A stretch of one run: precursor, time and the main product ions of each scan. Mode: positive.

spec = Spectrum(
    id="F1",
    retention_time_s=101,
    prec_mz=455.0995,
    mz=[123.0448, 139.0383, 140.0415, 179.0046, 183.0288, 197.0086, 227.0217, 239.0240, 245.0339, 257.0389, 317.0318, 329.0372, 347.0434, 365.0552],
    rel=[16, 100, 12, 8, 5, 9, 9, 5, 7, 4, 5, 7, 18, 16]
)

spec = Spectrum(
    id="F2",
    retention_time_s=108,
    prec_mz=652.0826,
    mz=[153.0172, 233.0462, 249.0378, 267.0508, 295.0526, 313.0537, 317.0252, 327.0031, 332.0287, 335.0375, 336.0346, 345.0619, 407.0467, 467.0564, 485.0733],
    rel=[10, 6, 5, 12, 7, 47, 20, 5, 19, 100, 7, 4, 7, 10, 17]
)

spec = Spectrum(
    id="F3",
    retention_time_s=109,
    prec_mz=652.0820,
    mz=[139.0371, 153.0217, 165.0172, 195.0860, 249.0376, 267.0537, 277.0335, 295.0430, 309.0151, 313.0558, 314.0640, 317.0265, 318.0291, 327.0540, 332.0291, 333.0321, 335.0367, 336.0407, 398.0445, 407.0488, 423.0099, 467.0599, 485.0683],
    rel=[7, 5, 4, 5, 5, 7, 9, 17, 5, 49, 4, 18, 5, 7, 15, 5, 100, 11, 5, 4, 4, 10, 36]
)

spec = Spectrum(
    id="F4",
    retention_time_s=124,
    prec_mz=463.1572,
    mz=[138.0657, 195.0871, 196.0909, 205.0467, 206.0509, 463.1578],
    rel=[9, 100, 8, 25, 4, 15]
)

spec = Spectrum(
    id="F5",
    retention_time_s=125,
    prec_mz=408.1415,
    mz=[144.0368, 149.0806, 153.0411, 166.0442, 175.0499, 194.0797, 195.0581, 195.0867, 196.0486, 201.0713, 204.0614, 210.0772, 217.0690, 223.0658, 232.0717, 235.0816, 241.0766, 269.0553, 273.0497, 287.0660, 320.1064],
    rel=[14, 7, 11, 24, 12, 14, 6, 17, 5, 5, 20, 9, 53, 13, 87, 8, 100, 10, 9, 16, 34]
)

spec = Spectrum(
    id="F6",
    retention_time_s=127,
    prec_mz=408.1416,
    mz=[138.0662, 144.0365, 153.0417, 166.0451, 175.0490, 194.0789, 195.0570, 195.0868, 196.0477, 201.0694, 204.0613, 210.0751, 217.0693, 223.0661, 232.0712, 235.0796, 241.0764, 269.0555, 273.0493, 287.0653, 320.1058],
    rel=[5, 10, 11, 21, 14, 11, 7, 14, 5, 5, 24, 7, 42, 13, 100, 9, 89, 9, 8, 10, 31]
)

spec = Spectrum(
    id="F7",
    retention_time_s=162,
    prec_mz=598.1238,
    mz=[123.0434, 127.0396, 139.0383, 147.0447, 151.0402, 163.0371, 179.0336, 245.0435, 247.0587, 257.0439, 271.0527, 275.0574, 277.0677, 287.0537, 289.0703, 291.0857, 297.0367, 299.0580, 300.0623, 301.0709, 311.0540, 313.0685, 329.0575, 347.0397, 357.0298, 363.0365, 375.0458, 409.0867, 410.0941, 431.0674, 432.0765, 446.0714, 449.0849, 450.0899, 465.0527, 483.0544],
    rel=[20, 26, 58, 17, 14, 20, 29, 16, 36, 78, 15, 33, 14, 91, 23, 16, 14, 19, 15, 17, 48, 23, 14, 13, 51, 17, 13, 48, 34, 37, 15, 17, 100, 14, 30, 35]
)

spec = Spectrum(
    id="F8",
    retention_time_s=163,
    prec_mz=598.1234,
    mz=[123.0449, 127.0362, 139.0384, 140.0422, 147.0451, 151.0358, 163.0362, 179.0305, 191.0317, 245.0378, 247.0604, 257.0442, 263.0559, 269.0407, 271.0593, 275.0549, 287.0522, 289.0712, 291.0826, 297.0384, 299.0525, 301.0718, 311.0563, 313.0676, 357.0309, 363.0376, 375.0419, 409.0929, 410.0879, 431.0715, 449.0859, 450.0864, 465.0471, 466.0498, 483.0620, 522.0964],
    rel=[21, 38, 74, 19, 14, 13, 32, 23, 13, 19, 49, 97, 13, 17, 19, 47, 39, 19, 17, 21, 15, 13, 48, 21, 33, 26, 14, 72, 14, 41, 100, 16, 36, 18, 41, 16]
)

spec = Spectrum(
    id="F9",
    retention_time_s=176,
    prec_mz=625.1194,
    mz=[477.9893, 540.0056, 558.0151, 622.0291, 623.0317],
    rel=[5, 13, 5, 100, 21]
)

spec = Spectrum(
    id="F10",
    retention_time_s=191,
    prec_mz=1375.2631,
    mz=[139.0384, 140.0423, 151.0384, 153.0177, 289.0702, 290.0733, 307.0814, 459.0919, 460.0961],
    rel=[100, 8, 23, 7, 38, 7, 9, 40, 10]
)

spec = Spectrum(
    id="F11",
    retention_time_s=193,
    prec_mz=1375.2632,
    mz=[139.0384, 140.0416, 151.0383, 153.0177, 289.0702, 290.0732, 307.0807, 459.0917, 460.0953],
    rel=[100, 8, 24, 8, 37, 6, 10, 36, 10]
)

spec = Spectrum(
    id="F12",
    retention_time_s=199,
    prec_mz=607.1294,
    mz=[123.0460, 139.0381, 151.0383, 152.0428, 153.0174, 163.0360, 165.0553, 177.0178, 179.0346, 181.0513, 183.0286, 191.0318, 221.0450, 222.0518, 233.0435, 245.0445, 263.0565, 269.0665, 281.0647, 282.0697, 289.0702, 301.0715, 315.0487, 329.0661, 330.0693, 371.0767, 383.0756, 401.0836, 402.0900, 419.0946, 437.1078, 443.1678, 463.1143, 605.2198],
    rel=[5, 69, 37, 4, 20, 10, 5, 8, 12, 5, 5, 12, 11, 5, 11, 8, 5, 7, 28, 5, 14, 5, 13, 8, 7, 6, 5, 9, 4, 14, 9, 16, 4, 100]
)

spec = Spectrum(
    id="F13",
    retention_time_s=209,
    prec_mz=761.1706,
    mz=[123.0424, 127.0373, 135.0430, 139.0382, 140.0393, 151.0378, 153.0166, 163.0386, 167.0314, 168.0357, 179.0329, 233.0451, 247.0624, 248.0601, 257.0410, 259.0593, 261.0744, 271.0604, 275.0531, 283.0606, 287.0543, 288.0559, 289.0699, 290.0727, 299.0493, 301.0695, 302.0708, 305.0635, 407.0733, 408.0806, 409.0921, 411.1978, 425.0906, 426.0974, 427.1052, 443.0925],
    rel=[17, 37, 24, 100, 13, 36, 7, 22, 16, 5, 17, 9, 31, 7, 19, 20, 30, 18, 21, 7, 49, 6, 77, 13, 10, 21, 7, 13, 16, 6, 29, 7, 21, 7, 14, 6]
)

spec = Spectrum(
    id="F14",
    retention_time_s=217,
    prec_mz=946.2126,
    mz=[139.0384, 140.0419, 151.0383, 167.0334, 289.0706, 473.1081],
    rel=[100, 7, 18, 28, 22, 6]
)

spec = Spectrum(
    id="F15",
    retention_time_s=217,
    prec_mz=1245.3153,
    mz=[145.0478, 303.0493, 304.0536, 465.1036],
    rel=[6, 100, 13, 12]
)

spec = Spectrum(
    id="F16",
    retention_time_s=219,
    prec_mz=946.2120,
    mz=[139.0388, 140.0417, 151.0387, 167.0331, 289.0700, 473.1102],
    rel=[100, 9, 22, 32, 24, 7]
)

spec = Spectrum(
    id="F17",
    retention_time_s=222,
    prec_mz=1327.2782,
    mz=[123.0437, 124.0471, 139.0381, 151.0384, 153.0175, 273.0748, 274.0787, 291.0864, 443.0970, 444.1008],
    rel=[100, 9, 14, 21, 11, 31, 6, 20, 41, 11]
)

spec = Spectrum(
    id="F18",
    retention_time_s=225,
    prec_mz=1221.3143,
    mz=[287.0552, 303.0495, 304.0524, 465.1005],
    rel=[19, 100, 12, 14]
)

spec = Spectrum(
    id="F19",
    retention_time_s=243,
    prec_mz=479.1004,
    mz=[123.0427, 151.0387, 173.0006, 221.1167, 302.0417, 317.0650, 318.0686, 319.0752],
    rel=[5, 5, 7, 4, 10, 100, 21, 4]
)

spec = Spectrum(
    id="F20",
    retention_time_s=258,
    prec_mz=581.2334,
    mz=[137.0603, 147.0450, 151.0401, 159.0428, 164.0718, 195.0903, 382.1386, 384.1507, 579.2209, 581.2356],
    rel=[4, 4, 3, 11, 3, 3, 6, 8, 68, 100]
)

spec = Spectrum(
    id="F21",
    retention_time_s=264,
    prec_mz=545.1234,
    mz=[119.0488, 139.0388, 147.0437, 148.0471, 170.9939, 192.0451, 201.0084, 219.0191, 237.0246, 287.0399, 303.0526, 319.0774, 347.0602, 365.0744, 365.2645, 366.0786, 377.0256, 383.0829, 395.0383, 491.1038, 509.1120, 543.3141],
    rel=[9, 7, 100, 16, 4, 6, 9, 8, 13, 5, 6, 5, 9, 22, 6, 7, 5, 4, 4, 17, 5, 7]
)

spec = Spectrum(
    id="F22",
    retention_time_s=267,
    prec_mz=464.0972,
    mz=[119.0509, 147.0433, 148.0447, 203.0238, 243.0193, 299.0435, 303.0511, 329.0559, 340.9980, 347.0571, 359.0039, 365.0578, 377.0174, 378.0219, 379.0195, 395.0292, 396.0287, 419.0271],
    rel=[6, 100, 15, 6, 4, 4, 13, 5, 4, 7, 14, 14, 44, 13, 5, 50, 6, 11]
)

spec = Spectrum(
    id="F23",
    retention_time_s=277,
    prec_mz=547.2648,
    mz=[123.0429, 139.0378, 147.0409, 151.0381, 158.0801, 167.0696, 175.1056, 181.0503, 207.0643, 221.1161, 222.1214, 285.0760, 303.0456, 303.0870, 304.0596, 304.0868, 373.1664, 374.1696, 545.1992, 545.3232],
    rel=[11, 9, 7, 41, 8, 5, 19, 5, 6, 100, 7, 9, 6, 59, 5, 19, 17, 5, 6, 9]
)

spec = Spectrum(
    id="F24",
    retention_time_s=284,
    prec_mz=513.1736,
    mz=[109.1015, 121.0289, 137.0590, 139.0384, 140.0427, 151.0381, 161.0972, 163.0388, 205.0474, 289.0692],
    rel=[4, 4, 8, 100, 11, 12, 4, 7, 8, 14]
)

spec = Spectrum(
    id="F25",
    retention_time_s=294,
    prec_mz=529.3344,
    mz=[139.0366, 163.0375, 201.1284, 203.0499, 237.1419, 273.1835, 347.2235, 349.2672, 350.2762, 527.3187, 529.3337],
    rel=[2, 4, 3, 12, 2, 6, 2, 10, 4, 11, 100]
)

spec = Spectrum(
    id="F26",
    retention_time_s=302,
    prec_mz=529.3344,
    mz=[123.0418, 133.0989, 164.0705, 261.1068, 273.1837, 331.0806, 527.3228, 529.3340],
    rel=[2, 3, 3, 2, 4, 10, 7, 100]
)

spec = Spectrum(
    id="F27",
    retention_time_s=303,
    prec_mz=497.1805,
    mz=[123.0430, 124.0456, 139.0374, 140.0483, 151.0387, 161.0936, 163.0394, 163.1111, 179.1105, 245.1281, 273.0748],
    rel=[78, 5, 100, 5, 13, 6, 5, 5, 5, 6, 25]
)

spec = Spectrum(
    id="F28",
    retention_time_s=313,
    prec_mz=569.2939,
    mz=[167.0708, 567.2685, 569.2927],
    rel=[6, 8, 100]
)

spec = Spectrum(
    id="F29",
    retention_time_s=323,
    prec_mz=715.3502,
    mz=[123.0478, 493.1512, 715.3497],
    rel=[6, 6, 100]
)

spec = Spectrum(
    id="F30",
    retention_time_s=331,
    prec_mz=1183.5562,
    mz=[305.0836, 343.0636, 391.3404, 581.3863, 625.1577, 626.1642, 627.1675, 1183.5492],
    rel=[15, 18, 4, 4, 99, 21, 5, 100]
)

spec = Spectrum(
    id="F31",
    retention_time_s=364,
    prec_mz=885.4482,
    mz=[333.2403, 591.2287, 592.2371, 883.4329, 885.4467],
    rel=[5, 6, 5, 10, 100]
)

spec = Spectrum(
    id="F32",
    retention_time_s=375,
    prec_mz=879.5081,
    mz=[184.0723, 551.2805, 875.4836, 876.4731, 877.4902, 879.5081],
    rel=[14, 5, 10, 13, 71, 100]
)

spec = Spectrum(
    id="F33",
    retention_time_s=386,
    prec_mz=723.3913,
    mz=[131.0470, 358.1616, 429.1697, 430.1767, 517.2783, 535.2937, 536.2859, 543.3358, 705.3868, 706.3804, 721.3800, 723.3925],
    rel=[4, 2, 11, 3, 2, 8, 3, 2, 5, 5, 2, 100]
)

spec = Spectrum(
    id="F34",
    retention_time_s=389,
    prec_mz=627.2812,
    mz=[333.1787, 542.0114, 567.2615, 568.2643, 609.2787, 624.0331, 625.0439, 625.2701, 627.2817],
    rel=[1, 3, 10, 6, 1, 17, 2, 3, 100]
)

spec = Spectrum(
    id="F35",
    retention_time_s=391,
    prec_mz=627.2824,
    mz=[542.0084, 560.0303, 567.2658, 568.2589, 623.0416, 624.0337, 625.0419, 627.2794],
    rel=[7, 5, 18, 7, 5, 55, 13, 100]
)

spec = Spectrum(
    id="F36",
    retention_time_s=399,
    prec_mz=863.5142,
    mz=[184.0721, 185.0731, 535.2897, 859.4842, 860.4803, 861.4975, 861.5942, 863.5126],
    rel=[12, 4, 5, 6, 8, 93, 4, 100]
)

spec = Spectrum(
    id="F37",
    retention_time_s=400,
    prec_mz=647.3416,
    mz=[184.0720, 645.3170, 647.3381],
    rel=[5, 6, 100]
)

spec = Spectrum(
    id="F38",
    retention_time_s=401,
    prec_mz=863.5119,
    mz=[184.0730, 535.2854, 569.2862, 859.4772, 860.4827, 861.4982, 863.5131],
    rel=[5, 7, 3, 7, 9, 65, 100]
)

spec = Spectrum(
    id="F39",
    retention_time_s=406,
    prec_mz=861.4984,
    mz=[184.0725, 535.2870, 551.2812, 857.4503, 858.4667, 859.4831, 861.4977],
    rel=[12, 6, 5, 4, 6, 87, 100]
)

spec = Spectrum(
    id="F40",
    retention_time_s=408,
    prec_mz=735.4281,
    mz=[184.0720, 441.2061, 535.2860, 733.4199, 735.4283],
    rel=[13, 10, 9, 4, 100]
)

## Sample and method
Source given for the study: food metagenome
MS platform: maXis
Study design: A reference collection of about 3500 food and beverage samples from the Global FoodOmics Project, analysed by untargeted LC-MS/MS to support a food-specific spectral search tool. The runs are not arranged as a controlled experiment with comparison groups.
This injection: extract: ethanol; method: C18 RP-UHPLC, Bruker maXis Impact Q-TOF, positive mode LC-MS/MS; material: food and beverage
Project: Global Foodomics dataset 3500
Keywords: food
Accession: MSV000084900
